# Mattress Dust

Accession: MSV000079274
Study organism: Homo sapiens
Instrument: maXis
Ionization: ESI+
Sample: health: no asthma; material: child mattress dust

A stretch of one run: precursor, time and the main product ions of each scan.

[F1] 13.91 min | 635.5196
major, over 20%: 635.5180 | minor, up to 20%: 283.2659 311.2942

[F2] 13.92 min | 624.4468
major, over 20%: 624.4484 | minor, up to 20%: 623.5211

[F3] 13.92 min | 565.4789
major, over 20%: 565.4774

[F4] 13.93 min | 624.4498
major, over 20%: 623.5211 624.4500 | minor, up to 20%: 624.5159

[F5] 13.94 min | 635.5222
major, over 20%: 635.5215 | minor, up to 20%: 283.2620 311.2959

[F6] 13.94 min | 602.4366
major, over 20%: 602.4365 | minor, up to 20%: 600.3957 600.7487

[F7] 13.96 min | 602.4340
major, over 20%: 602.4343 | minor, up to 20%: 600.3911 600.7293

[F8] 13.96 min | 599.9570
major, over 20%: 600.3969

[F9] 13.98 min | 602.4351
major, over 20%: 602.4356 | minor, up to 20%: 313.3113 600.0638

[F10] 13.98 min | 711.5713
major, over 20%: 711.5722 | minor, up to 20%: 284.2704 709.5117 709.5833

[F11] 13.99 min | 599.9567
major, over 20%: 255.2692

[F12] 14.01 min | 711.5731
major, over 20%: 711.5734 | minor, up to 20%: 211.2404 708.5790 709.5654 709.6022

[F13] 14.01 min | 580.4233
major, over 20%: 580.4235 580.9233 | minor, up to 20%: 579.4952

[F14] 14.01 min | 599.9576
major, over 20%: 197.2269

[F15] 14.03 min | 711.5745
major, over 20%: 711.5743 | minor, up to 20%: 211.2416 283.2593 646.4617 709.5663

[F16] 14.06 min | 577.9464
major, over 20%: 576.0645

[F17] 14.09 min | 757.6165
major, over 20%: 757.6152 | minor, up to 20%: 117.0942 690.4892 755.5145

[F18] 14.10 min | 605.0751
major, over 20%: 602.4366 602.9383 603.4407 603.5447 | minor, up to 20%: 605.0724

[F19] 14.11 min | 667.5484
major, over 20%: 311.2939 667.5491 | minor, up to 20%: 283.2657 309.2807 310.2858 312.2966 313.3029 648.7709 664.6196 665.5626 665.6249

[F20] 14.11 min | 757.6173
major, over 20%: 757.6164 | minor, up to 20%: 755.5122

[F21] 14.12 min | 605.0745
major, over 20%: 602.4362 602.9385 603.4411 603.5426 | minor, up to 20%: 605.0780

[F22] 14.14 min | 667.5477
major, over 20%: 667.5472 | minor, up to 20%: 309.2790 311.2933 312.2986 664.6165

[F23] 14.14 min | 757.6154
major, over 20%: 757.6151 | minor, up to 20%: 755.5205

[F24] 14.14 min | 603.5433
major, over 20%: 602.4358 602.9372 603.5426 | minor, up to 20%: 603.4356 603.9431

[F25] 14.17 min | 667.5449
major, over 20%: 311.2946 667.5461 | minor, up to 20%: 226.9535 309.2795 310.2854 312.2971 603.5416 648.7708 664.6218 665.6238

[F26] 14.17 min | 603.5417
major, over 20%: 603.5408 | minor, up to 20%: 226.9531

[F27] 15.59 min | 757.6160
major, over 20%: 184.0754 757.6167 | minor, up to 20%: 754.4817

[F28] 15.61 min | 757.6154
major, over 20%: 757.6161 | minor, up to 20%: 184.0737 307.2642

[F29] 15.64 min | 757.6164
major, over 20%: 757.6166 | minor, up to 20%: 184.0760 755.5187

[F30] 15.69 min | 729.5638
major, over 20%: 729.5615 | minor, up to 20%: 312.2962 726.5763

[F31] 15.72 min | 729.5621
major, over 20%: 729.5634 | minor, up to 20%: 726.5906

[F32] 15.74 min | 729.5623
major, over 20%: 729.5626 | minor, up to 20%: 726.5895 727.5926
